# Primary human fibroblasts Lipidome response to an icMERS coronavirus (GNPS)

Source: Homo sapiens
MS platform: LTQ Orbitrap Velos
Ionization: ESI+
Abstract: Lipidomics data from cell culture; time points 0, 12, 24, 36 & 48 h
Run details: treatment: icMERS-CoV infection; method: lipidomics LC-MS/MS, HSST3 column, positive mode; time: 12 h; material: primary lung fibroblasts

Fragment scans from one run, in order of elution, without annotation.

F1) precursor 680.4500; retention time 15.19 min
x = np.array([103.0389, 104.0422, 105.0430, 121.0645, 122.0683, 133.0858, 147.0648, 147.0798, 165.0909, 166.0938, 233.1894, 234.1929, 235.1162, 235.1959, 236.1202, 277.2161, 278.2190, 279.2225, 477.2701, 494.2940, 495.2789, 578.3511])
rel = np.array([999, 176, 79, 71, 32, 35, 83, 28, 61, 43, 89, 83, 24, 44, 21, 128, 109, 50, 24, 34, 34, 65])

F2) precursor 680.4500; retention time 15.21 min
x = np.array([191.1304, 192.0912, 233.1684, 235.1206, 236.1018, 237.0864, 277.2570, 278.2460, 279.1826, 280.1902, 321.2786, 322.2815, 323.2437, 324.2054, 367.2968, 549.4568, 550.4504, 551.3942, 577.4711, 578.5140, 662.4982, 663.5137])
rel = np.array([80, 54, 85, 356, 184, 80, 315, 364, 272, 99, 168, 216, 173, 72, 69, 81, 294, 320, 93, 80, 700, 999])

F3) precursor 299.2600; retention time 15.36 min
x = np.array([135.1114, 155.1337, 177.1121, 199.1033, 200.2207, 201.2227, 211.1886, 215.1884, 217.1401, 225.1794, 229.1534, 239.2603, 241.2477, 243.2201, 253.2588, 255.2506, 257.2556, 263.1472, 264.2596, 271.2228, 281.1499, 282.2193])
rel = np.array([65, 77, 57, 138, 66, 108, 87, 101, 47, 145, 83, 141, 113, 181, 91, 46, 99, 158, 185, 466, 808, 999])

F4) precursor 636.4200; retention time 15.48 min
x = np.array([103.0390, 104.0422, 105.0431, 121.0647, 122.0682, 133.0859, 147.0650, 147.0804, 148.0835, 149.0957, 165.0907, 166.0942, 233.1897, 234.1929, 235.1964, 277.2160, 278.2190, 279.2224])
rel = np.array([999, 201, 97, 96, 46, 26, 55, 51, 31, 20, 60, 38, 120, 110, 53, 84, 84, 72])

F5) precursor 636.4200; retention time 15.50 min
x = np.array([165.1664, 191.1383, 209.1733, 235.1407, 236.1244, 237.2230, 256.3098, 277.2346, 278.2518, 279.2407, 280.2604, 281.2523, 321.3036, 322.2923, 323.2630, 324.2377, 325.3552, 505.5441, 506.4390, 507.3918, 618.4880, 619.6038])
rel = np.array([32, 34, 43, 165, 115, 81, 39, 185, 162, 192, 56, 44, 71, 80, 132, 46, 39, 37, 204, 386, 119, 999])

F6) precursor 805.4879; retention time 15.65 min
x = np.array([103.0389, 104.0421, 106.8868, 127.8941, 171.0461, 171.0556, 175.9125, 184.0732, 227.2001, 228.2033, 228.8531, 231.8951, 250.2097, 261.0955, 353.0415, 363.3495, 409.5000, 677.8056, 697.0169, 727.4564, 733.5399])
rel = np.array([729, 74, 76, 56, 50, 51, 62, 78, 999, 692, 70, 69, 59, 65, 69, 74, 71, 74, 68, 70, 68])

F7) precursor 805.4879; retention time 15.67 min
x = np.array([227.2540, 272.2849, 359.2891, 443.5189, 493.1247, 537.5616, 606.6644, 619.5618, 620.6776, 673.6376, 693.6436, 718.6273, 729.6251, 745.4248, 747.3292, 761.6475, 762.3816, 770.6250, 773.7826, 778.2719, 787.6212, 788.5706])
rel = np.array([780, 161, 132, 132, 257, 154, 193, 295, 999, 132, 163, 170, 291, 289, 260, 164, 135, 269, 232, 220, 944, 321])

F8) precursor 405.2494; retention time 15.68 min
x = np.array([135.0664, 219.1237, 220.1077, 291.1941, 303.1814, 321.1917, 375.2513])
rel = np.array([28, 33, 24, 200, 999, 99, 592])

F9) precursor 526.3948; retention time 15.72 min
x = np.array([227.1722, 385.3130, 508.5283, 509.4224, 510.3115])
rel = np.array([128, 256, 91, 999, 22])

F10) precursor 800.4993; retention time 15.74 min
x = np.array([227.2048, 227.9176, 235.1743, 487.4190, 531.4545, 557.3988, 575.4484, 701.1018, 713.6674, 782.5894, 783.6136, 792.0243])
rel = np.array([999, 37, 30, 107, 69, 22, 22, 48, 23, 44, 592, 39])

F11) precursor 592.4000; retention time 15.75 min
x = np.array([103.0389, 104.0422, 105.0430, 121.0647, 133.0856, 147.0650, 148.0685, 165.0907, 166.0940, 191.0914, 209.1169, 210.1204, 233.1894, 234.1930, 235.1173, 236.1201, 237.1217, 277.2159, 278.2192, 279.2221, 463.2431, 592.3996])
rel = np.array([999, 238, 114, 66, 51, 88, 38, 111, 88, 31, 52, 34, 67, 57, 61, 55, 38, 129, 144, 115, 47, 239])

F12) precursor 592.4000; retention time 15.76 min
x = np.array([165.1543, 191.1160, 209.1607, 210.0598, 211.0956, 235.0912, 236.0875, 237.1288, 277.2215, 278.2097, 279.1691, 280.1165, 281.1664, 321.2753, 322.2198, 323.2960, 324.1918, 461.2460, 462.2936, 463.2918, 574.4854, 575.4547])
rel = np.array([64, 51, 75, 51, 34, 175, 135, 97, 143, 194, 207, 74, 67, 95, 111, 129, 37, 94, 425, 731, 264, 999])

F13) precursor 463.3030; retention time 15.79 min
x = np.array([323.0044, 370.8169, 376.3505, 403.3332, 405.2661, 406.2366, 417.3645, 427.4610, 428.4054, 431.2787, 444.4440, 445.3665, 446.2758])
rel = np.array([22, 155, 97, 56, 999, 34, 50, 30, 27, 56, 43, 338, 301])

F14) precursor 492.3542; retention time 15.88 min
x = np.array([133.0856, 138.0490, 140.1440, 209.1172, 291.1931, 303.1811, 305.0916, 306.0973, 321.1929, 361.1569, 362.1590, 363.1722, 363.2738, 364.1751, 364.2774, 375.2507, 379.2688, 393.3211, 405.2487, 417.2167, 418.2216, 474.2850])
rel = np.array([36, 139, 24, 20, 34, 712, 51, 64, 25, 157, 398, 30, 154, 82, 171, 505, 34, 27, 265, 152, 999, 123])

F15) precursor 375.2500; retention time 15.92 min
x = np.array([207.1364, 259.1441, 274.1675, 291.1940, 318.1812, 332.2330, 375.2510])
rel = np.array([26, 53, 99, 995, 85, 29, 999])

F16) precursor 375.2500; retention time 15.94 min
x = np.array([217.1130, 232.1731, 259.1909, 274.2005, 275.0762, 290.2619, 291.2424, 292.2348, 301.2527, 317.2525, 318.2399, 319.1902, 330.3422, 331.3095, 332.3651, 357.3064, 358.2946, 360.2322])
rel = np.array([28, 36, 307, 646, 33, 24, 999, 79, 30, 183, 186, 34, 29, 55, 20, 78, 30, 22])

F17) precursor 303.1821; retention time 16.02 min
x = np.array([135.1390, 149.1153, 163.1721, 175.1839, 187.2135, 191.1098, 193.1361, 201.1689, 205.2273, 215.2413, 219.1424, 220.1795, 229.2750, 233.2375, 245.2159, 247.1951, 257.2452, 259.1433, 261.2161, 267.2559, 275.2860, 285.2712])
rel = np.array([175, 93, 106, 54, 54, 118, 45, 186, 63, 88, 659, 212, 49, 137, 89, 365, 220, 100, 98, 60, 134, 999])

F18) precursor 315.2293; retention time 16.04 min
x = np.array([148.9890, 175.1474, 185.1393, 187.2226, 189.1757, 191.1327, 195.1905, 203.1243, 208.9986, 217.2723, 227.1532, 231.2459, 241.1724, 245.2258, 255.2470, 257.2748, 259.1453, 269.2095, 273.2260, 279.2574, 297.2662, 298.3704])
rel = np.array([144, 57, 56, 61, 55, 52, 49, 48, 131, 87, 120, 87, 83, 274, 123, 63, 160, 53, 120, 138, 999, 192])

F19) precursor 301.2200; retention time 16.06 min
x = np.array([125.1479, 135.0978, 140.0948, 141.1288, 149.0758, 151.1477, 179.1264, 189.1408, 201.1075, 203.1158, 215.1803, 217.1786, 227.1743, 229.1109, 241.1783, 243.2555, 245.1150, 264.1033, 273.3383, 283.2212, 292.0235, 301.2202])
rel = np.array([97, 168, 504, 126, 185, 133, 203, 161, 419, 141, 102, 310, 139, 121, 90, 219, 350, 411, 195, 999, 120, 691])

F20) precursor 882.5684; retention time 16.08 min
x = np.array([216.1661, 298.2214, 345.4260, 363.3680, 385.3356, 416.3543, 467.4383, 499.3902, 570.3781, 581.4638, 582.4918, 585.5920, 668.5621, 699.5128, 731.6846, 750.6285, 752.5547, 795.6172, 821.7012, 847.7439, 864.6572, 865.6504])
rel = np.array([73, 459, 40, 193, 445, 53, 639, 306, 54, 999, 61, 209, 648, 638, 65, 926, 50, 123, 72, 54, 186, 518])

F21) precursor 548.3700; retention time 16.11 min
x = np.array([103.0390, 104.0422, 105.0431, 120.9661, 121.0647, 122.0673, 133.0861, 147.0652, 164.0081, 165.0910, 166.0942, 167.0948, 210.1205, 233.1899, 234.1934, 235.1961, 277.2163, 278.2192, 279.2225, 385.2735, 407.2555, 505.2322])
rel = np.array([999, 233, 115, 214, 110, 38, 25, 79, 271, 124, 90, 25, 37, 79, 70, 39, 78, 120, 95, 326, 321, 366])

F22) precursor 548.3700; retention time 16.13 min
x = np.array([165.1026, 166.1118, 209.1457, 210.0951, 235.1395, 236.1404, 237.2250, 253.1548, 254.2116, 277.2655, 278.2729, 279.2549, 280.1901, 321.3169, 322.3870, 323.3400, 417.3049, 418.3033, 419.2842, 505.3359, 530.4808, 531.4620])
rel = np.array([83, 56, 55, 47, 187, 128, 60, 53, 44, 109, 169, 101, 37, 53, 75, 80, 344, 999, 707, 349, 558, 721])

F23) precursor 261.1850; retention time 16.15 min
x = np.array([135.1293, 137.1335, 139.1830, 147.1759, 149.0865, 149.9143, 161.1364, 163.1356, 173.1090, 175.1870, 177.1245, 187.2007, 191.1262, 201.1411, 203.2206, 205.1313, 205.8706, 215.1688, 217.2087, 219.1355, 233.2781, 243.1972])
rel = np.array([303, 33, 82, 31, 419, 33, 34, 631, 30, 80, 999, 68, 325, 79, 160, 328, 42, 75, 113, 56, 84, 939])

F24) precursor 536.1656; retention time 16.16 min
x = np.array([147.0657, 149.0448, 167.0554, 221.0840, 223.0633, 225.0429, 239.0945, 281.0510, 299.0616, 326.9654, 341.0175, 344.9761, 359.0285, 415.0363, 503.1059])
rel = np.array([28, 507, 161, 98, 107, 38, 65, 584, 999, 46, 81, 202, 151, 463, 30])

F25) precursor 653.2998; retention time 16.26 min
x = np.array([541.2480, 579.3104, 581.3106, 597.2952, 598.3671, 635.3645, 644.6034])
rel = np.array([159, 115, 45, 999, 32, 226, 23])

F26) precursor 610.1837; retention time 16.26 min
x = np.array([149.0446, 167.0551, 221.0839, 225.0424, 239.0944, 266.9984, 281.0508, 285.0092, 299.0614, 344.9760, 355.0693, 373.0803, 400.9843, 415.0360, 418.9947, 489.0541])
rel = np.array([161, 44, 237, 24, 161, 29, 113, 267, 220, 51, 999, 21, 100, 99, 77, 24])

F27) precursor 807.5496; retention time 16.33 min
x = np.array([99.0774, 103.0389, 184.0730, 184.8953, 192.9823, 255.2311, 424.1174, 462.2841, 479.3135, 489.2936, 497.3183, 507.3110, 545.3548, 563.3692, 573.3453, 581.3806, 591.3642, 647.4273, 665.4382, 675.4204, 720.4637, 731.4838])
rel = np.array([34, 83, 124, 31, 33, 89, 37, 52, 74, 77, 88, 99, 63, 949, 38, 248, 163, 999, 292, 75, 129, 114])

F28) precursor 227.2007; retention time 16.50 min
x = np.array([99.1287, 111.1520, 123.0842, 127.0685, 129.0847, 135.1758, 139.0425, 141.1489, 149.1218, 151.1431, 153.1279, 165.0734, 168.2056, 169.0747, 171.0814, 181.2098, 185.1730, 191.1644, 195.1613, 199.2445, 209.1563, 210.1167])
rel = np.array([28, 35, 49, 31, 50, 25, 36, 29, 31, 23, 24, 58, 79, 246, 47, 125, 36, 490, 56, 53, 999, 32])

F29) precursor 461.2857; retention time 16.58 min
x = np.array([289.2649, 321.3216, 329.1614, 331.1966, 339.1599, 348.3855, 349.3192, 359.4037, 385.1583, 387.3459, 401.2859, 403.2771, 405.2769, 415.3916, 417.3825, 425.2951, 426.3501, 429.3752, 433.1682, 443.3288, 444.3911, 446.3254])
rel = np.array([48, 135, 47, 47, 210, 333, 145, 56, 51, 184, 209, 181, 377, 88, 109, 73, 64, 74, 72, 999, 284, 46])

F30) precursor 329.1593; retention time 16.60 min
x = np.array([171.2085, 175.1398, 183.2350, 187.1298, 189.1558, 191.1620, 207.1894, 213.1669, 217.1018, 227.2746, 245.1989, 251.1198, 252.9895, 255.2945, 259.2654, 268.3109, 269.1935, 273.0561, 287.3467, 301.2379, 311.2310, 312.3590])
rel = np.array([73, 53, 152, 999, 58, 75, 116, 144, 108, 86, 87, 208, 304, 106, 77, 471, 863, 610, 66, 100, 679, 170])

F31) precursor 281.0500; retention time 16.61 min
x = np.array([109.1294, 114.9737, 123.0880, 139.0296, 165.1343, 169.1828, 179.1312, 181.1791, 193.1926, 207.1035, 211.1361, 223.1913, 225.1305, 235.2881, 239.2325, 245.2341, 249.2038, 262.3216, 263.2491, 264.1710])
rel = np.array([20, 47, 28, 21, 24, 33, 41, 21, 32, 56, 33, 79, 69, 116, 28, 242, 36, 36, 999, 48])

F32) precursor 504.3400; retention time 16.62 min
x = np.array([103.0390, 104.0423, 105.0431, 108.0444, 121.0649, 122.0679, 147.0650, 148.0690, 165.0908, 166.0940, 209.1167, 210.1197, 211.1228, 233.1897, 234.1927, 277.2155, 278.2189, 279.2221, 374.1885, 375.1916, 445.2333, 504.3410])
rel = np.array([999, 304, 163, 56, 117, 47, 47, 36, 152, 111, 79, 76, 48, 44, 59, 54, 80, 85, 99, 145, 42, 112])

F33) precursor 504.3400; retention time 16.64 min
x = np.array([103.0374, 209.0928, 210.1063, 211.2206, 235.0830, 236.1680, 237.1946, 278.2607, 279.2495, 280.2717, 322.2852, 323.3811, 361.4216, 362.4148, 363.3508, 373.2516, 374.2675, 375.2405, 486.3736, 487.4283])
rel = np.array([24, 55, 54, 24, 52, 46, 22, 27, 31, 22, 40, 35, 20, 24, 99, 354, 999, 795, 303, 614])

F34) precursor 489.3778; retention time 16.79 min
x = np.array([105.0698, 119.0490, 140.1068, 223.1297, 233.1170, 335.2549, 362.2295, 377.2532, 474.3554, 489.3776])
rel = np.array([482, 60, 41, 18, 15, 33, 14, 299, 16, 999])

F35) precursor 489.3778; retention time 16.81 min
x = np.array([105.1003, 119.1167, 140.1159, 207.1592, 209.1322, 223.1764, 229.1151, 231.1692, 233.1369, 247.1402, 265.2157, 293.1259, 335.3134, 369.2209, 377.3174, 378.1601, 383.2003, 417.4613, 471.4235, 472.3773, 474.5142])
rel = np.array([46, 31, 21, 20, 33, 28, 65, 20, 91, 38, 53, 157, 71, 166, 999, 26, 209, 29, 114, 85, 54])

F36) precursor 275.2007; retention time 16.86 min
x = np.array([135.1596, 189.2442, 191.1827, 201.2166, 203.1548, 205.2360, 205.9301, 215.1835, 217.2484, 219.1715, 231.2477, 233.1793, 247.2972, 257.2568, 258.2395])
rel = np.array([53, 46, 540, 58, 83, 553, 27, 41, 53, 145, 83, 54, 72, 999, 142])

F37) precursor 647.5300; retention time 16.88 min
x = np.array([140.0540, 396.2735, 460.5098, 462.4460, 508.4839, 517.4672, 526.4802, 534.6047, 535.4850, 536.4345, 539.0355, 547.4862, 548.5178, 563.4960, 600.6240, 629.6226, 630.6915, 638.9748])
rel = np.array([31, 53, 53, 24, 686, 24, 97, 37, 999, 28, 31, 334, 24, 22, 348, 143, 33, 25])

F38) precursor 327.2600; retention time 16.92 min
x = np.array([151.0956, 169.1273, 205.1166, 214.1621, 225.2044, 250.9728, 267.3141, 285.2901, 309.2466, 310.2383])
rel = np.array([37, 999, 43, 141, 28, 67, 50, 33, 201, 22])

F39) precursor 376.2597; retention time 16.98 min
x = np.array([156.9945, 209.1870, 219.1147, 255.2676, 275.2866, 292.2346, 293.1707, 293.9447, 302.2122, 315.1986, 316.2855, 318.3178, 319.3121, 320.3047, 330.2118, 332.3078, 334.3501, 340.2704, 341.1714, 348.3148, 358.2452, 359.2003])
rel = np.array([59, 57, 50, 73, 51, 82, 464, 53, 257, 50, 107, 85, 51, 67, 108, 54, 51, 68, 179, 59, 999, 407])

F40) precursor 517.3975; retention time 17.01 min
x = np.array([362.2665, 363.2736, 364.2807, 388.2814, 390.2969, 431.3359, 444.3426, 461.3336, 487.3983, 517.3960])
rel = np.array([29, 104, 33, 76, 29, 999, 28, 91, 116, 979])

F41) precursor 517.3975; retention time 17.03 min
x = np.array([360.2851, 362.2831, 363.4066, 364.3102, 365.0466, 378.3734, 388.3805, 390.3445, 405.3729, 430.4275, 431.3999, 444.4789, 457.5152, 459.4365, 461.3755, 485.3205, 487.4484, 499.4365, 500.4763, 517.3909])
rel = np.array([24, 77, 45, 274, 21, 30, 36, 45, 24, 35, 999, 38, 30, 22, 258, 22, 536, 165, 167, 175])

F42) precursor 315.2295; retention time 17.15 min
x = np.array([117.0657, 121.1163, 133.0599, 149.0476, 165.1021, 177.1253, 193.1236, 195.1637, 209.1535, 217.2159, 227.0734, 231.1840, 233.1204, 245.2770, 255.1795, 257.2737, 259.2374, 269.2488, 273.2105, 287.1861, 297.2240, 298.1367])
rel = np.array([999, 37, 75, 39, 97, 36, 208, 71, 202, 29, 47, 42, 59, 54, 53, 44, 40, 48, 25, 38, 414, 31])

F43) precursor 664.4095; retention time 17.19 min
x = np.array([156.9557, 229.0767, 271.0695, 345.2321, 385.1127, 459.3131, 501.3557, 551.4695, 552.4317, 573.4009, 606.4252, 607.5096, 608.5005, 613.5833, 614.7839, 615.4363, 632.6161, 646.5968, 647.5145])
rel = np.array([333, 40, 273, 24, 26, 34, 27, 61, 38, 42, 25, 25, 153, 21, 171, 999, 25, 42, 128])

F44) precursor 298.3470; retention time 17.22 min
x = np.array([151.1304, 196.1902, 238.2193, 245.2426, 263.3278, 270.2955, 280.2411, 281.1956])
rel = np.array([28, 26, 50, 25, 58, 999, 359, 188])

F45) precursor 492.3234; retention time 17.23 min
x = np.array([225.1457, 379.2686, 380.2732])
rel = np.array([26, 524, 999])

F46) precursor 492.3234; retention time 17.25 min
x = np.array([364.4321, 379.3058, 380.3095, 381.1908, 434.4284, 436.4258, 456.5335, 473.7260, 474.4825, 475.3634, 476.4283, 483.7120])
rel = np.array([28, 999, 870, 32, 31, 22, 29, 27, 168, 856, 23, 35])

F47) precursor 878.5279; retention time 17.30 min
x = np.array([229.0654, 271.0159, 343.1970, 383.9248, 385.0853, 403.2899, 457.3347, 497.7725, 498.7646, 499.3885, 517.4114, 571.5409, 613.3482, 687.5795, 727.6287, 791.5277, 801.5264, 815.4819, 842.0736, 843.4507, 860.8639, 861.7799])
rel = np.array([86, 801, 25, 36, 239, 44, 90, 35, 54, 130, 36, 54, 68, 32, 36, 55, 67, 27, 67, 999, 30, 133])

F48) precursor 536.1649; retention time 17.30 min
x = np.array([133.0858, 147.0655, 149.0447, 167.0552, 221.0839, 223.0632, 225.0424, 239.0916, 239.1103, 281.0509, 299.0615, 326.9656, 341.0174, 344.9758, 355.0690, 359.0283, 415.0361])
rel = np.array([51, 23, 510, 160, 95, 106, 40, 52, 39, 569, 999, 48, 76, 257, 23, 155, 390])

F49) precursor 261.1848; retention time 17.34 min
x = np.array([107.0620, 109.0966, 111.1430, 121.0942, 149.0627, 159.0784, 163.2099, 175.1511, 177.1866, 187.2021, 191.1658, 201.2086, 203.1560, 205.1969, 215.2516, 217.1335, 219.1937, 233.2643, 243.2264, 244.1040])
rel = np.array([51, 22, 26, 36, 280, 32, 81, 107, 149, 90, 458, 42, 320, 324, 64, 78, 100, 52, 999, 78])

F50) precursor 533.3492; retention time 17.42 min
x = np.array([255.3055, 361.2437, 390.3707, 391.4734, 403.3083, 417.4558, 421.4067, 445.4203, 457.1783, 473.3369, 475.4528, 477.3615, 487.4860, 497.5553, 498.5851, 501.4786, 508.1011, 514.8110, 515.5786, 516.4894, 517.5914, 525.0040])
rel = np.array([140, 78, 165, 102, 98, 81, 109, 158, 142, 221, 257, 183, 104, 100, 103, 184, 77, 177, 999, 819, 86, 356])

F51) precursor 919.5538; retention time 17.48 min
x = np.array([499.4352, 541.3616, 557.4994, 581.2782, 602.5309, 655.3203, 663.4638, 745.8262, 821.7318, 825.8021, 832.7928, 833.6609, 845.4751, 856.3964, 859.7249, 861.6187, 875.9763, 884.6232, 887.4309, 901.8262, 902.7397, 910.4788])
rel = np.array([254, 354, 228, 201, 211, 192, 252, 217, 177, 239, 559, 311, 271, 225, 248, 297, 197, 421, 506, 999, 339, 358])

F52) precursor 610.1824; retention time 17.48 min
x = np.array([149.0446, 167.0553, 221.0838, 225.0427, 239.0943, 266.9983, 281.0508, 285.0092, 299.0613, 344.9759, 355.0692, 400.9841, 415.0356, 418.9948])
rel = np.array([197, 73, 294, 38, 197, 52, 141, 393, 253, 61, 999, 141, 101, 93])

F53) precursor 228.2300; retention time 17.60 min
x = np.array([107.1204, 114.0956, 126.1095, 134.1435, 140.1226, 141.1000, 152.1886, 165.1137, 167.1492, 168.1555, 169.1790, 170.1885, 171.2171, 175.1611, 186.1671, 192.1693, 193.2389, 196.1298, 210.1671, 211.2078, 228.2265])
rel = np.array([31, 26, 52, 45, 23, 57, 38, 46, 29, 46, 55, 76, 51, 216, 37, 356, 361, 40, 999, 813, 979])

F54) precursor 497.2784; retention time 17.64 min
x = np.array([385.1894, 437.3024, 441.3056, 442.2395, 465.2273, 479.4595, 480.4584])
rel = np.array([28, 52, 999, 58, 25, 207, 231])

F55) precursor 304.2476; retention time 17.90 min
x = np.array([121.0540, 135.0209, 136.1224, 149.1422, 150.0750, 169.1462, 183.0862, 205.2382, 212.2471, 216.0982, 220.1333, 230.1874, 241.1031, 244.2476, 248.2398, 258.2349, 260.1179, 262.2108, 269.0325, 276.3259, 286.2132, 287.2030])
rel = np.array([35, 46, 64, 72, 70, 45, 70, 36, 53, 44, 114, 75, 31, 67, 303, 63, 40, 124, 153, 111, 999, 358])

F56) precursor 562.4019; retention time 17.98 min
x = np.array([385.2908, 401.2972, 418.2712, 450.3668, 451.2694, 460.3972, 474.4673, 476.4550, 485.4665, 486.5827, 499.3747, 502.8058, 504.5559, 507.2824, 518.3312, 526.6053, 527.4931, 543.6617, 544.5790, 545.5066, 546.5373, 553.6718])
rel = np.array([40, 30, 34, 241, 42, 47, 34, 64, 81, 30, 34, 66, 108, 41, 50, 85, 99, 58, 340, 999, 31, 134])

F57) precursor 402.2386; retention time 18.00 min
x = np.array([169.1090, 280.1833, 283.3433, 288.2413, 318.1962, 327.2041, 339.2596, 341.2806, 342.2692, 343.2033, 344.3253, 345.4135, 346.2655, 357.2482, 359.3069, 365.3366, 366.3652, 367.2624, 374.3432, 383.3578, 384.3379, 385.3370])
rel = np.array([46, 45, 86, 49, 999, 45, 98, 46, 116, 54, 93, 82, 84, 66, 46, 92, 67, 168, 64, 232, 568, 681])

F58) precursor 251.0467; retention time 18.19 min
x = np.array([95.0779, 123.1103, 125.1500, 132.1753, 137.1572, 139.1586, 151.1685, 153.1026, 161.1934, 163.1593, 165.2032, 167.1395, 175.2138, 177.1446, 181.1461, 187.1581, 191.2444, 193.2467, 205.2276, 209.1329, 233.2239, 234.0421])
rel = np.array([21, 106, 37, 41, 39, 24, 32, 35, 34, 73, 39, 49, 43, 82, 106, 26, 91, 103, 71, 174, 999, 39])

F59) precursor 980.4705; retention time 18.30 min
x = np.array([100.0716, 106.8843, 133.0858, 133.8437, 135.0804, 209.1149, 218.2429, 227.0846, 229.1423, 310.3105, 379.9970, 416.0219, 450.1274, 488.8540, 520.2502, 570.0709, 677.9405, 762.0003, 777.1901, 980.4570])
rel = np.array([69, 66, 82, 57, 169, 80, 52, 98, 142, 59, 68, 80, 76, 65, 68, 81, 65, 63, 70, 999])

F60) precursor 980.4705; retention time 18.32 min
x = np.array([227.1131, 280.0875, 309.3692, 429.2295, 493.4177, 511.4125, 735.8495, 737.2302, 776.5668, 777.5536, 793.7350, 795.5795, 848.7548, 865.5996, 894.7878, 899.3188, 917.6267, 936.8979, 944.7360, 955.9015, 962.5323, 963.7445])
rel = np.array([101, 31, 30, 25, 999, 276, 27, 26, 44, 820, 37, 492, 31, 27, 27, 28, 46, 34, 32, 25, 167, 96])

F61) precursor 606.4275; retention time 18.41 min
x = np.array([265.3086, 267.3091, 321.3287, 380.3525, 381.3869, 409.3135, 462.3657, 463.3216, 492.5009, 493.4617, 494.3990, 532.6313, 545.2002, 548.5848, 549.7528, 551.4146, 560.5782, 571.3968, 574.4609, 588.4898, 589.4903, 597.9058])
rel = np.array([267, 157, 74, 103, 111, 93, 69, 96, 126, 563, 148, 71, 76, 62, 71, 89, 99, 93, 69, 367, 999, 82])

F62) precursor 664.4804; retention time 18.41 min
x = np.array([106.8880, 106.9109, 115.0754, 131.0692, 131.1628, 133.0853, 184.0732, 199.2064, 233.1892, 253.0357, 277.2138, 405.1240, 439.1126, 439.2012, 440.2066, 495.2645, 496.2668, 519.2784, 548.1494, 552.3274, 596.3132])
rel = np.array([63, 58, 242, 72, 50, 82, 299, 53, 153, 51, 78, 57, 55, 220, 337, 374, 999, 65, 61, 284, 63])

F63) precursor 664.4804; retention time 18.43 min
x = np.array([309.3318, 494.2653, 535.4799, 551.5060, 552.4397, 562.5505, 563.4567, 577.5034, 601.5134, 602.7437, 603.7351, 604.7238, 606.3560, 607.5485, 608.4969, 615.5546, 627.9279, 629.4837, 632.5553, 636.8566, 646.5399, 647.5339])
rel = np.array([32, 29, 30, 55, 197, 29, 31, 35, 56, 30, 51, 48, 942, 207, 999, 46, 32, 55, 65, 36, 220, 508])
